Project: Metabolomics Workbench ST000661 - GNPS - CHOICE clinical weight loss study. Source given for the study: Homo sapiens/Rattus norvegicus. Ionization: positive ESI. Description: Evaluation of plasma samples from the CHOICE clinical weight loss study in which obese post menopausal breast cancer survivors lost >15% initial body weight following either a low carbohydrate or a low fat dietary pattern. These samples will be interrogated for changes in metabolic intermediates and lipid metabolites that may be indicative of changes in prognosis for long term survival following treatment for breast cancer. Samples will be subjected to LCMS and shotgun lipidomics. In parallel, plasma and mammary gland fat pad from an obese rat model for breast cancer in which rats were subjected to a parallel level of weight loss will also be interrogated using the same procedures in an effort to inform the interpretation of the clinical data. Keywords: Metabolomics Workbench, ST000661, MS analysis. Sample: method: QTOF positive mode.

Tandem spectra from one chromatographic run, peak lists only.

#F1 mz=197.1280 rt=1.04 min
|m/z|INTENSITY|
|---|---|
|113.036|100|
|116.968|94|
|197.129|85|
|155.081|69|
|88.941|23|
|114.957|17|
|117.979|8|
|114.949|8|
|117.969|4|
|70.068|3|

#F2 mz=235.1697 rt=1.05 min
|m/z|INTENSITY|
|---|---|
|235.170|100|
|57.074|18|
|179.110|11|
|179.102|5|
|179.124|4|
|157.001|4|
|126.957|3|
|67.059|2|
|55.061|2|
|217.021|2|
|81.075|2|
|123.042|1|

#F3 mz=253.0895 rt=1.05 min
|m/z|INTENSITY|
|---|---|
|195.036|100|
|116.969|81|
|59.064|46|
|253.089|9|
|134.978|5|
|152.990|3|
|114.953|3|
|88.938|2|

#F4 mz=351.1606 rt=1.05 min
|m/z|INTENSITY|
|---|---|
|277.085|100|
|193.065|66|
|351.162|51|
|259.073|25|
|233.061|22|
|231.078|21|
|277.116|18|
|203.083|10|
|127.091|9|
|133.028|8|
|232.984|7|
|221.063|7|
|295.095|4|
|288.903|4|

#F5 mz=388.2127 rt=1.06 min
|m/z|INTENSITY|
|---|---|
|371.198|100|
|315.133|50|
|347.124|21|
|388.211|18|
|194.052|17|
|195.034|16|
|371.238|13|
|175.016|12|
|259.073|10|
|231.077|8|
|305.194|8|
|251.198|7|
|196.043|6|
|371.256|6|

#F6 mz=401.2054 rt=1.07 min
|m/z|INTENSITY|
|---|---|
|59.063|100|
|59.072|61|
|116.971|53|
|289.066|53|
|341.094|46|
|195.037|35|
|243.111|26|
|258.944|13|

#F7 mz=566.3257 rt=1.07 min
|m/z|INTENSITY|
|---|---|
|566.325|100|
|372.056|50|
|184.072|28|
|371.056|22|
|195.037|15|
|329.010|13|
|450.232|10|
|330.018|9|
|162.948|7|
|196.038|6|
|403.166|6|
|104.107|6|
|447.185|5|
|506.261|4|

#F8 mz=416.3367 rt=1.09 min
|m/z|INTENSITY|
|---|---|
|416.337|100|
|85.030|11|
|371.203|9|
|315.142|5|
|145.053|3|
|175.014|3|
|87.046|1|
|343.133|1|
|304.092|1|
|121.083|1|
|256.984|1|
|357.262|1|
|60.086|1|

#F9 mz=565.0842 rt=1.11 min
|m/z|INTENSITY|
|---|---|
|371.056|100|
|195.035|25|
|329.009|14|
|565.088|8|
|310.997|7|
|116.968|3|
|268.951|2|
|353.046|2|

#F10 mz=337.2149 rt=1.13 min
|m/z|INTENSITY|
|---|---|
|337.211|100|
|59.063|90|
|279.093|36|
|277.031|28|
|319.191|13|
|143.118|12|
|143.156|12|
|216.942|11|
|117.086|8|
|193.107|8|
|319.262|7|
|214.956|5|
|320.323|3|
|254.153|3|

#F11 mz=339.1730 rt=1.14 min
|m/z|INTENSITY|
|---|---|
|256.966|100|
|339.177|46|
|283.109|41|
|227.048|36|
|158.999|21|
|129.072|14|
|274.984|10|
|98.978|10|
|197.082|8|
|128.063|7|
|195.039|6|
|279.020|5|
|59.063|5|
|283.215|4|

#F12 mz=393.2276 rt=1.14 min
|m/z|INTENSITY|
|---|---|
|376.259|100|
|149.023|38|
|302.186|10|
|293.193|6|
|311.201|6|
|195.036|6|
|218.131|4|
|261.146|4|
|292.203|3|
|279.158|3|
|167.034|3|
|352.213|2|
|357.286|2|

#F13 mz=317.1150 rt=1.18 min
|m/z|INTENSITY|
|---|---|
|317.117|100|
|256.965|54|
|149.022|24|
|300.138|16|
|98.976|8|
|121.026|5|
|121.033|5|
|156.061|2|

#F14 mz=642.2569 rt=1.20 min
|m/z|INTENSITY|
|---|---|
|582.289|100|
|526.264|64|
|184.073|57|
|343.195|41|
|479.193|37|
|523.208|22|
|606.291|17|
|104.108|17|
|125.000|14|
|463.195|12|
|367.195|10|
|582.326|9|
|282.043|9|
|566.335|8|

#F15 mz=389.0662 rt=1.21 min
|m/z|INTENSITY|
|---|---|
|195.036|100|
|116.968|31|
|371.055|16|
|389.066|5|
|134.978|5|
|152.989|2|

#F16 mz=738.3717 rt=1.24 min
|m/z|INTENSITY|
|---|---|
|544.342|100|
|184.073|23|
|738.370|16|
|526.330|4|

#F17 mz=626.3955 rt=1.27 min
|m/z|INTENSITY|
|---|---|
|568.341|100|
|184.073|11|
|626.390|6|
|550.332|6|
|104.108|4|
|566.318|3|

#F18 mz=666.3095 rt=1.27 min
|m/z|INTENSITY|
|---|---|
|666.311|100|
|606.292|37|
|367.195|14|
|550.261|10|
|503.187|5|
|487.196|4|
|104.107|4|
|547.216|4|
|566.325|2|
|296.064|2|
|184.070|1|
|282.050|1|
|423.227|1|
|236.991|1|

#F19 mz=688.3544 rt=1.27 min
|m/z|INTENSITY|
|---|---|
|494.326|100|
|585.194|27|
|688.350|17|
|494.359|16|
|606.286|14|
|184.072|11|
|476.323|6|
|104.107|5|
|262.087|5|
|513.164|3|

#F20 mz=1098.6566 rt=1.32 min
|m/z|INTENSITY|
|---|---|
|1098.661|100|
|1087.676|16|
|544.341|11|
|566.321|2|
|1095.179|2|
|568.341|2|
|526.329|2|
|1086.663|1|
|184.073|1|
|520.341|1|
|1085.656|1|
|558.352|1|
|567.322|1|
|104.109|1|

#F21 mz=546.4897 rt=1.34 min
|m/z|INTENSITY|
|---|---|
|184.074|100|
|528.337|53|
|185.077|42|
|186.078|27|
|104.109|25|
|105.112|8|
|544.620|8|
|125.001|7|
|86.098|5|

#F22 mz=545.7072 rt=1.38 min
|m/z|INTENSITY|
|---|---|
|184.074|100|
|527.335|46|
|185.077|27|
|104.108|23|
|125.001|9|
|105.112|6|
|86.099|6|
|543.622|6|
|166.063|3|
|258.112|2|
|60.084|2|

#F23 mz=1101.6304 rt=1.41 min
|m/z|INTENSITY|
|---|---|
|1101.633|100|
|582.298|14|
|558.297|11|
|523.223|2|
|499.223|1|
|1098.111|1|
|104.107|1|

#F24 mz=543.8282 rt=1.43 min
|m/z|INTENSITY|
|---|---|
|526.331|100|
|184.073|86|
|484.258|82|
|543.833|43|
|483.266|22|
|483.247|17|
|104.109|16|
|440.228|5|

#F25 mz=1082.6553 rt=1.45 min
|m/z|INTENSITY|
|---|---|
|1082.652|100|
|1063.668|17|
|544.343|10|
|520.341|6|
|542.324|5|
|1063.720|4|
|104.109|3|
|811.003|2|
|502.335|2|
|519.321|2|
|811.980|2|
|812.038|1|
|520.314|1|
|518.337|1|

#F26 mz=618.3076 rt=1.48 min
|m/z|INTENSITY|
|---|---|
|618.310|100|
|558.289|15|
|502.262|7|
|319.197|6|
|104.109|5|
|455.189|3|
|499.212|3|
|443.184|2|
|582.289|2|
|559.166|2|
|439.198|1|
|479.191|1|
|542.322|1|
|558.327|1|

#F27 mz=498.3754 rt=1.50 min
|m/z|INTENSITY|
|---|---|
|184.074|100|
|185.077|49|
|186.078|37|
|480.334|8|
|125.000|5|
|86.098|3|
|496.780|2|
|127.005|2|

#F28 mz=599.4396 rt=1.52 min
|m/z|INTENSITY|
|---|---|
|599.442|100|
|104.109|25|
|515.325|4|
|517.770|1|
|184.066|1|

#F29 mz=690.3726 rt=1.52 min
|m/z|INTENSITY|
|---|---|
|496.341|100|
|184.074|34|
|690.369|20|
|478.328|5|

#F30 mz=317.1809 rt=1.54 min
|m/z|INTENSITY|
|---|---|
|317.177|100|
|256.965|27|
|214.953|2|
|196.942|2|
|163.078|2|
|110.978|1|
|82.981|1|

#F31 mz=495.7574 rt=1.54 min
|m/z|INTENSITY|
|---|---|
|184.074|100|
|478.339|33|
|478.361|7|
|125.002|2|

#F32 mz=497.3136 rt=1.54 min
|m/z|INTENSITY|
|---|---|
|184.074|100|
|185.077|31|
|479.335|14|
|125.000|5|
|104.108|4|
|86.097|3|
|495.780|2|
|314.278|2|

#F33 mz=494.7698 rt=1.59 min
|m/z|INTENSITY|
|---|---|
|184.074|100|
|478.330|68|
|104.108|18|
|300.285|6|

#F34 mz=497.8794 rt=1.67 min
|m/z|INTENSITY|
|---|---|
|184.074|100|
|479.332|49|
|185.076|36|
|104.109|19|
|125.000|11|
|86.098|6|
|314.277|6|
|105.113|6|
|166.063|4|
|258.109|3|
|259.117|3|
|420.265|2|
|87.101|2|
|495.779|2|

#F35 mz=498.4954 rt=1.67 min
|m/z|INTENSITY|
|---|---|
|184.074|100|
|480.337|56|
|185.077|48|
|186.078|39|
|104.108|29|
|105.111|12|
|125.000|7|
|315.281|7|
|86.098|6|
|496.772|4|
|421.262|3|
|106.113|3|
|314.278|3|
|478.330|3|

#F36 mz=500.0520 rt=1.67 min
|m/z|INTENSITY|
|---|---|
|184.074|100|
|498.337|98|
|185.071|40|
|185.080|26|
|186.078|20|
|104.107|20|
|125.000|16|
|105.112|3|

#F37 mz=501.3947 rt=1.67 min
|m/z|INTENSITY|
|---|---|
|442.278|100|
|501.393|38|
|188.084|24|
|184.074|9|
|130.004|7|
|186.077|3|

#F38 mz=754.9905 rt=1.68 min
|m/z|INTENSITY|
|---|---|
|754.999|100|
|496.344|36|
|518.325|22|
|184.074|10|
|478.324|8|
|459.248|7|
|104.108|5|
|642.298|4|
|507.315|3|
|462.284|3|
|507.337|2|
|701.386|1|
|386.062|1|
|518.351|1|

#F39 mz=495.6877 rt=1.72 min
|m/z|INTENSITY|
|---|---|
|184.073|100|
|478.330|67|
|104.108|19|
|313.275|9|
|258.114|4|
|124.999|4|
|86.096|2|
|459.340|2|

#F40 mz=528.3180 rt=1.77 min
|m/z|INTENSITY|
|---|---|
|528.320|100|
|469.291|21|
|104.108|9|
|387.289|7|
|510.298|5|
|339.290|4|
|504.348|4|
|478.327|4|
|498.785|3|
|184.074|3|
|425.266|3|
|457.206|2|
|526.659|2|
|321.208|2|

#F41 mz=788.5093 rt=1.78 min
|m/z|INTENSITY|
|---|---|
|788.516|100|
|728.318|27|
|603.542|21|
|594.359|20|
|728.342|8|
|594.389|7|
|184.072|6|
|728.227|5|
|594.312|4|
|534.293|4|
|104.108|4|
|544.342|3|
|535.277|3|
|431.187|3|

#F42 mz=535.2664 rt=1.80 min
|m/z|INTENSITY|
|---|---|
|184.074|100|
|125.000|23|
|476.233|21|
|166.062|13|
|414.957|13|
|240.102|11|
|104.108|11|
|504.360|9|
|59.063|8|
|476.215|7|
|327.295|6|
|475.239|5|
|59.071|3|
|105.110|2|

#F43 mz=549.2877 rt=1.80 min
|m/z|INTENSITY|
|---|---|
|184.072|100|
|490.244|51|
|59.064|33|
|185.077|25|
|489.218|23|
|59.073|21|
|518.307|10|
|505.366|3|

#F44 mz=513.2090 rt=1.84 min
|m/z|INTENSITY|
|---|---|
|457.153|100|
|513.216|42|
|250.987|12|
|232.989|2|
|187.014|2|

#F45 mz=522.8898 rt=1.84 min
|m/z|INTENSITY|
|---|---|
|184.074|100|
|504.345|41|
|104.108|19|
|125.001|9|
|86.098|8|
|339.292|6|
|520.721|6|
|520.694|4|
|445.271|3|
|166.063|3|
|98.991|2|
|60.086|2|

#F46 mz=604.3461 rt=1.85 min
|m/z|INTENSITY|
|---|---|
|604.347|100|
|544.341|26|
|104.111|19|
|452.253|12|
|451.753|10|
|485.273|9|
|527.265|8|
|562.262|6|
|535.280|6|
|488.302|6|
|546.344|5|
|311.142|4|
|146.980|3|
|544.313|3|

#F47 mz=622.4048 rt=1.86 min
|m/z|INTENSITY|
|---|---|
|622.408|100|
|184.073|41|
|104.106|4|
|562.304|3|
|522.361|3|
|185.074|3|
|459.203|2|
|125.000|2|
|563.273|2|
|428.028|2|
|604.394|2|
|505.275|2|
|428.325|1|
|343.192|1|

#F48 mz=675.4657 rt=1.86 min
|m/z|INTENSITY|
|---|---|
|675.474|100|
|617.178|39|
|615.192|22|
|481.353|16|
|480.324|8|
|104.108|7|
|616.181|6|
|59.065|4|
|615.234|4|
|544.162|3|
|616.288|1|
|615.157|1|
|195.037|1|
|104.119|1|

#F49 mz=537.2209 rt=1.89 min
|m/z|INTENSITY|
|---|---|
|537.225|100|
|343.196|38|
|477.183|23|
|232.983|9|
|319.193|2|
|436.181|2|
|495.192|2|
|250.995|2|
|477.216|1|
|148.893|1|
|146.875|1|
|325.189|1|
|495.207|1|

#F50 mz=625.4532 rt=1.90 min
|m/z|INTENSITY|
|---|---|
|625.457|100|
|104.108|12|
|184.074|3|
|344.200|2|
|528.322|1|
|345.201|1|
|565.305|1|
|343.196|1|
|185.078|1|
|565.232|1|
|431.180|1|

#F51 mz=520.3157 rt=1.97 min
|m/z|INTENSITY|
|---|---|
|184.074|100|
|461.239|27|
|125.002|19|
|104.109|16|
|327.290|15|
|492.346|7|
|502.328|6|
|166.062|5|
|239.001|4|
|297.280|4|
|492.368|2|

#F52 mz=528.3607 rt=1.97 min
|m/z|INTENSITY|
|---|---|
|528.360|100|
|469.294|19|
|334.177|7|
|425.272|7|
|104.108|4|
|86.100|3|
|498.801|1|
|339.291|1|
|161.019|1|

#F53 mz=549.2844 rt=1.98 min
|m/z|INTENSITY|
|---|---|
|184.074|100|
|490.241|56|
|531.359|55|
|104.109|41|
|185.076|25|
|59.063|16|
|105.111|14|
|490.270|14|
|435.167|11|
|125.002|10|
|547.566|10|
|493.282|8|
|347.233|8|
|448.290|7|

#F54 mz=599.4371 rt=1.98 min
|m/z|INTENSITY|
|---|---|
|319.196|100|
|599.438|80|
|539.226|7|
|337.208|5|
|104.108|5|
|184.075|5|
|510.356|4|
|431.315|4|
|492.354|3|
|470.228|3|
|364.179|2|
|519.222|2|
|318.200|2|
|219.173|2|

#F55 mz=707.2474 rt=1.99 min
|m/z|INTENSITY|
|---|---|
|707.253|100|
|427.014|71|
|457.155|37|
|513.217|19|
|324.910|10|
|513.372|8|
|512.370|7|
|511.367|3|
|604.199|3|
|445.031|3|
|232.986|2|
|184.084|2|
|445.020|2|
|217.018|2|

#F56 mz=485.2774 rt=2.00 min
|m/z|INTENSITY|
|---|---|
|133.100|100|
|147.082|12|
|149.093|11|
|424.989|5|
|171.099|5|
|91.054|5|

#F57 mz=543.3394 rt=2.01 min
|m/z|INTENSITY|
|---|---|
|543.342|100|
|487.164|29|
|59.064|17|
|59.076|8|
|59.080|5|

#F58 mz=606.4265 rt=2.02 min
|m/z|INTENSITY|
|---|---|
|548.375|100|
|606.419|30|
|184.073|22|
|530.360|12|
|548.310|10|
|546.632|9|
|532.329|5|
|503.180|4|
|104.111|4|
|411.052|4|
|588.446|4|
|510.357|3|
|217.022|3|
|548.829|3|

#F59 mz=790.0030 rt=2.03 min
|m/z|INTENSITY|
|---|---|
|790.000|100|
|510.352|12|
|535.314|10|
|529.321|8|
|104.110|5|
|184.072|5|
|433.266|3|

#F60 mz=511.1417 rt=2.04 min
|m/z|INTENSITY|
|---|---|
|184.073|100|
|493.352|25|
|492.344|23|
|104.108|20|
|185.077|18|
|125.001|9|
|508.750|7|
|390.973|4|
|258.113|4|
|86.099|4|
|327.293|3|
|328.297|3|

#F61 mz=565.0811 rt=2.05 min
|m/z|INTENSITY|
|---|---|
|371.053|100|
|195.035|22|
|329.007|14|
|565.083|7|
|310.998|3|
|268.950|3|
|116.967|2|

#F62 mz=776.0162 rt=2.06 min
|m/z|INTENSITY|
|---|---|
|776.018|100|
|104.108|12|
|492.346|10|
|510.353|5|
|532.342|5|
|510.372|4|
|540.809|3|
|532.332|2|
|771.449|2|
|668.342|2|
|612.286|2|
|184.069|1|
|386.064|1|

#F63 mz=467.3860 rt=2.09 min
|m/z|INTENSITY|
|---|---|
|467.379|100|
|59.064|88|
|385.268|32|
|366.228|27|
|450.344|25|
|426.150|16|
|407.256|16|
|369.215|15|
|215.057|12|
|195.036|11|
|407.208|8|
|384.251|8|
|396.341|4|
|116.966|4|

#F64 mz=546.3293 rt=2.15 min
|m/z|INTENSITY|
|---|---|
|487.282|100|
|341.307|40|
|146.982|28|
|86.098|3|

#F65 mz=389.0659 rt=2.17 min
|m/z|INTENSITY|
|---|---|
|195.037|100|
|116.969|32|
|371.056|19|
|389.065|5|
|134.979|4|
|152.989|2|

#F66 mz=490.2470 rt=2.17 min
|m/z|INTENSITY|
|---|---|
|378.097|100|
|377.093|49|
|434.160|49|
|321.030|36|
|322.033|28|
|147.021|18|
|433.156|11|
|148.025|5|
|175.014|4|
|242.065|3|
|241.063|3|
|165.031|2|

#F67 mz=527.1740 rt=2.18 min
|m/z|INTENSITY|
|---|---|
|184.074|100|
|527.173|99|
|185.077|19|
|186.078|17|
|125.000|14|
|508.386|7|
|471.116|7|
|524.370|6|
|258.110|4|
|86.098|4|
|525.500|2|

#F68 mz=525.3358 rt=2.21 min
|m/z|INTENSITY|
|---|---|
|184.075|100|
|185.077|29|
|507.365|8|
|125.000|6|
|86.099|3|

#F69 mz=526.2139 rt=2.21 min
|m/z|INTENSITY|
|---|---|
|184.074|100|
|185.077|35|
|186.078|12|
|508.368|7|
|125.000|6|
|185.090|5|
|507.358|3|
|86.096|3|
|342.310|2|

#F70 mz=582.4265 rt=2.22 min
|m/z|INTENSITY|
|---|---|
|524.373|100|
|184.074|50|
|582.424|10|
|506.363|4|

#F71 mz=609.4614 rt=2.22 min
|m/z|INTENSITY|
|---|---|
|609.461|100|
|489.225|39|
|86.099|16|
|415.210|14|
|232.981|8|
|549.255|5|
|550.273|5|
|490.280|4|
|198.092|3|
|493.305|3|
|240.106|3|
|104.110|2|
|549.370|2|
|421.294|2|

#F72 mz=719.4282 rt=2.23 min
|m/z|INTENSITY|
|---|---|
|525.375|100|
|184.074|28|
|524.372|26|
|185.077|5|
|507.357|3|

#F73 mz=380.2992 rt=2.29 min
|m/z|INTENSITY|
|---|---|
|279.219|100|
|297.234|17|
|380.300|15|
|339.246|9|
|357.277|8|
|339.270|8|
|149.025|5|
|150.027|4|
|297.210|4|
|298.195|4|
|280.220|4|
|139.061|3|
|281.216|3|
|320.245|2|

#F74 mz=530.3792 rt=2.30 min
|m/z|INTENSITY|
|---|---|
|530.381|100|
|471.308|37|
|489.224|32|
|232.984|9|
|341.307|7|
|427.280|3|
|104.109|2|
|347.318|2|
|507.239|1|
|161.019|1|
|131.010|1|
|387.115|1|
|250.992|1|
|489.329|1|

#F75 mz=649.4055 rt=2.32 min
|m/z|INTENSITY|
|---|---|
|649.409|100|
|546.370|14|
|319.203|8|
|587.188|5|
|184.073|5|
|104.108|2|
|620.168|1|
|589.393|1|
|487.320|1|

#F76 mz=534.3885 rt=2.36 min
|m/z|INTENSITY|
|---|---|
|534.392|100|
|184.074|91|
|125.001|35|
|341.304|22|
|506.368|17|
|104.109|14|
|166.063|13|
|447.293|11|
|524.376|8|
|181.031|4|
|439.161|4|
|506.335|3|
|86.106|3|
|397.050|3|

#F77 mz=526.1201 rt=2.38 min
|m/z|INTENSITY|
|---|---|
|184.075|100|
|507.366|45|
|185.078|33|
|104.109|23|
|508.369|19|
|125.001|11|
|105.113|7|
|186.079|6|
|86.099|5|
|342.311|5|
|523.712|4|
|448.292|4|
|166.063|3|
|258.112|3|

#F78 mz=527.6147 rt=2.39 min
|m/z|INTENSITY|
|---|---|
|184.074|100|
|509.369|96|
|186.079|71|
|185.078|64|
|104.109|32|
|187.082|17|
|105.112|16|
|525.720|10|
|125.001|7|
|86.100|7|
|507.366|6|
|106.115|6|
|344.315|6|
|450.295|4|

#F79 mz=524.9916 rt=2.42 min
|m/z|INTENSITY|
|---|---|
|184.074|100|
|506.362|40|
|104.109|24|
|125.001|10|
|86.099|6|
|341.307|6|
|522.722|3|
|447.289|3|
|258.111|3|
|507.367|3|
|166.063|3|

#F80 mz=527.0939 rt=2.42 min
|m/z|INTENSITY|
|---|---|
|184.074|100|
|508.371|58|
|185.076|32|
|186.078|31|
|104.110|22|
|125.001|14|
|86.097|10|
|106.114|9|
|506.360|6|
|105.110|6|
|447.293|5|

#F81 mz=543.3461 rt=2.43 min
|m/z|INTENSITY|
|---|---|
|543.346|100|
|506.361|17|
|104.109|14|
|513.811|8|
|459.222|5|
|341.307|4|
|506.292|3|
|447.221|3|
|162.947|3|
|323.225|2|
|240.098|2|
|477.230|2|
|86.098|2|
|504.808|1|

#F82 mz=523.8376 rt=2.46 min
|m/z|INTENSITY|
|---|---|
|506.362|100|
|184.075|96|
|104.109|22|
|341.308|9|
|258.112|7|
|125.000|6|
|447.288|4|
|166.063|3|

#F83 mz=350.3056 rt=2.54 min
|m/z|INTENSITY|
|---|---|
|350.308|100|
|333.290|28|
|309.213|24|

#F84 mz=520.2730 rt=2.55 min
|m/z|INTENSITY|
|---|---|
|377.095|100|
|503.234|98|
|479.198|85|
|459.221|56|
|321.029|42|
|433.158|41|
|147.019|28|
|477.229|19|
|184.091|7|
|503.272|7|
|136.936|4|
|71.074|4|

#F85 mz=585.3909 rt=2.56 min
|m/z|INTENSITY|
|---|---|
|585.395|100|
|220.178|76|
|219.174|66|
|221.181|32|
|568.371|3|
|527.380|3|
|195.038|3|
|391.086|2|
|525.221|2|
|512.304|2|
|184.074|2|
|532.372|2|
|481.233|2|
|204.146|2|

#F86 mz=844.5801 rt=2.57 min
|m/z|INTENSITY|
|---|---|
|844.578|100|
|650.440|13|
|826.496|4|
|784.371|4|
|650.411|3|
|184.072|3|
|562.317|3|
|104.107|3|
|650.397|3|
|826.537|2|
|548.304|2|
|561.832|1|
|506.291|1|
|562.326|1|

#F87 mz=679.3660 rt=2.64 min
|m/z|INTENSITY|
|---|---|
|638.310|100|
|637.308|29|
|582.248|28|
|679.364|25|
|581.244|20|
|526.188|6|
|659.286|6|
|525.178|4|
|661.287|3|
|469.135|2|
|393.086|2|
|337.028|2|

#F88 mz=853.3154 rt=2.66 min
|m/z|INTENSITY|
|---|---|
|853.320|100|
|659.291|65|
|217.018|35|
|793.235|2|
|850.602|1|

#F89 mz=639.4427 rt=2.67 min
|m/z|INTENSITY|
|---|---|
|583.252|100|
|527.189|25|
|582.249|24|
|526.186|12|
|394.091|5|
|338.028|5|
|337.024|5|
|395.095|4|
|471.124|4|
|339.032|3|
|470.123|3|
|393.087|3|

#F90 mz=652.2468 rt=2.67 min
|m/z|INTENSITY|
|---|---|
|527.191|100|
|583.245|96|
|184.075|92|
|471.127|47|
|337.024|35|
|470.116|31|
|338.028|25|
|582.265|17|
|581.241|17|
|394.092|11|
|393.092|11|
|639.315|9|
|470.130|8|
|395.083|7|

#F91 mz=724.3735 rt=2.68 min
|m/z|INTENSITY|
|---|---|
|724.377|100|
|659.294|31|
|88.078|13|
|664.081|3|
|391.166|2|
|694.272|2|
|104.108|1|
|694.304|1|
